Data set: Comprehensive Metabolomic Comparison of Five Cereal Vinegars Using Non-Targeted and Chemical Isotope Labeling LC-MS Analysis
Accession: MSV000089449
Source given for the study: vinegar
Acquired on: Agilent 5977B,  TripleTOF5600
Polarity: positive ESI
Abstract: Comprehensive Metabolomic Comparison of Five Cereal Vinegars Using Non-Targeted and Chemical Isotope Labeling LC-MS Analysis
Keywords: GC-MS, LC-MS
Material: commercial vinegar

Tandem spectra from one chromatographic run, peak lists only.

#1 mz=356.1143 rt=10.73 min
strong (>30%): 356.1193 217.0873 152.0592
medium (5-30%): 198.0518 235.0964 216.0634 207.0463 198.0627 180.0260 139.0467 234.0870 170.0610 161.0910 155.0198 202.0629

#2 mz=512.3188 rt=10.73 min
strong (>30%): 86.0966 175.1145 213.1296 158.1020
medium (5-30%): 130.0977 70.0710 70.0630

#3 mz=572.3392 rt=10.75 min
strong (>30%): 228.1319 299.1727 412.2505
medium (5-30%): 299.1867 155.1216 200.1357 86.1004
weak (<5%): 141.0994

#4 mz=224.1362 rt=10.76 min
strong (>30%): 192.0002 208.0326
medium (5-30%): 161.9565 190.9998 190.0235 165.9906 163.9683 67.9394 207.0167 119.9939 136.9338 134.0168 118.0173 73.0467 176.9657 96.9351 162.9726 120.0026
weak (<5%): 56.9444 207.0289

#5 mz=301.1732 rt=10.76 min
strong (>30%): 283.1560 86.0947 124.0774 70.0683
medium (5-30%): 101.0639

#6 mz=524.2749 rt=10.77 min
strong (>30%): 213.1248 524.2817
medium (5-30%): 70.0677
weak (<5%): 72.0891 199.1365 171.1512

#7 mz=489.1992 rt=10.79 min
strong (>30%): 245.1246 280.1284
medium (5-30%): 443.2076 136.0681 84.0440 325.0717
weak (<5%): 86.0967

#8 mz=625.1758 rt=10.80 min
strong (>30%): 625.1806
medium (5-30%): 381.0364 287.0624 367.0768 287.0818 579.2324 261.0221 283.0663
weak (<5%): 380.1756

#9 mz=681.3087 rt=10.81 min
strong (>30%): 681.3160 516.2186
medium (5-30%): 493.1878 217.0775 267.1378 375.1376 249.1311 511.2092 415.1716
weak (<5%): 70.0304

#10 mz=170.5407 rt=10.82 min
strong (>30%): 91.0547 70.0688 125.0729 65.0411
medium (5-30%): 55.9362 77.0362 106.0747 96.9373 84.9627 141.0685
weak (<5%): 56.9439 141.0241 93.0572 92.0592

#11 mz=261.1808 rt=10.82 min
strong (>30%): 86.0980 160.1310 74.0619 187.1454
medium (5-30%): 69.0715 142.1181 101.0721 57.0351 84.0474 56.0529 169.1283 143.1151
weak (<5%): 58.0687 56.9678 141.1423 101.0676

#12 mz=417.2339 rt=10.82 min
strong (>30%): 299.0488 335.0239 86.0960 283.0775 283.0655
medium (5-30%): 145.0708 258.1234 258.1494 69.0743 241.1132 173.0468 156.9808 172.0674 139.9844 99.0531
weak (<5%): 143.1133

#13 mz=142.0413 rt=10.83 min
strong (>30%): 56.9450 55.9371 91.0560
medium (5-30%): 100.9339 56.9677 72.9402 55.9585 71.9518 70.0632 81.9584 71.9279 68.9638
weak (<5%): 97.9727 80.9477

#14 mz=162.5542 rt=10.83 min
strong (>30%): 91.0577 56.9673
medium (5-30%): 65.9691 70.0693 92.0529 65.0416 77.0418 127.0536 67.9843 115.0553 71.9536 133.0369 130.0628 81.9622 142.0419 51.0266 78.0531 117.9986 63.0260 109.0726 86.0212 84.9594 81.0506
weak (<5%): 55.9629 117.0035 104.0664 103.0542 67.9974 103.0620 55.0581 50.0175 136.0118 131.0511 120.0525

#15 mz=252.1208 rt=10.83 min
strong (>30%): 252.1187
medium (5-30%): 139.0382
weak (<5%): 84.9623

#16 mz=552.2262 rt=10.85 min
strong (>30%): 534.2203
medium (5-30%): 552.2259 514.2198 307.1199 290.0972 221.0834 443.1487 514.2422 283.0732
weak (<5%): 289.0847 534.2903 261.1000

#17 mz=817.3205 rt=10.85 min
strong (>30%): 329.0822 283.0751
medium (5-30%): 573.2108 527.1843 573.1785 527.2068

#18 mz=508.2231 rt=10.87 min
strong (>30%): 283.0793 264.1049
medium (5-30%): 245.1306 264.0905 424.2521 120.0788 371.9926 329.0705
weak (<5%): 267.1111 278.1805

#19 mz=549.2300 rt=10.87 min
strong (>30%): 531.2134 513.2060 513.2324
medium (5-30%): 513.1752 269.0786 485.1975 287.1077
weak (<5%): 241.0936 485.1704

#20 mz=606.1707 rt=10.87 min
strong (>30%): 542.1553 299.0530 588.1400 301.0462 362.0381 451.0982
medium (5-30%): 552.2656 345.0375 560.1921 301.1906 395.1127 201.1063 173.1124 298.0455 203.0352 173.1217 147.1017 571.3197

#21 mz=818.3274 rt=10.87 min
strong (>30%): 329.0812 283.0698 574.2057
medium (5-30%): 330.0744 330.0947 284.0724 528.2084 267.1076 527.2083

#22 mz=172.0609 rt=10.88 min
strong (>30%): 91.0525 56.9696
medium (5-30%): 103.0481 65.9670 71.9534 70.0688 65.0406 71.9314 92.0617 84.9629 72.9411 81.9616 156.0857 147.0178 71.9357 125.0725 122.9801 106.9793 77.0357 70.0634 120.9951 72.9330 71.0863 67.9815
weak (<5%): 55.9885 81.0453 79.9803

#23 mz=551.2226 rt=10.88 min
strong (>30%): 533.2081
medium (5-30%): 289.0876 551.2166 289.1059 261.0988 297.0953
weak (<5%): 442.1605 442.1828

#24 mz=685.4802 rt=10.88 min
strong (>30%): 342.2389 229.1478 266.9964
medium (5-30%): 211.1387 429.0827 207.0415 441.1773 183.1517 211.1318
weak (<5%): 221.0730

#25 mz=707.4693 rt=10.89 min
strong (>30%): 366.2414 364.2149 364.2339
medium (5-30%): 217.1400 366.2035
weak (<5%): 206.0508

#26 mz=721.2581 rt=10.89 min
strong (>30%): 477.1462 283.0745 477.1241
medium (5-30%): 233.0077 495.1418 233.0359 477.1001
weak (<5%): 462.1104

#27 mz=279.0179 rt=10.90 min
strong (>30%): 149.0242
medium (5-30%): 201.0497 121.0280 65.0403
weak (<5%): 93.0364 233.0110 189.0247 171.0352

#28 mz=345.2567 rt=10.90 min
strong (>30%): 299.0470
medium (5-30%): 186.1683 271.0486 86.0982 185.1654 72.0826 214.1711 87.1003 91.0535 283.0569 166.9895 317.0526
weak (<5%): 298.0982 301.0573 173.9980 213.1599 123.9821 73.0866 246.2061 154.9643 225.0514 150.9952

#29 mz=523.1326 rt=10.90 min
strong (>30%): 283.0695 477.1319 329.0700 329.0829 283.0813 149.0216
medium (5-30%): 439.2178 229.1139 213.1413 201.1175 86.0957
weak (<5%): 157.0023

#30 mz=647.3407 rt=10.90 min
strong (>30%): 383.2290 229.1478
medium (5-30%): 127.0878 383.1929
weak (<5%): 70.0662
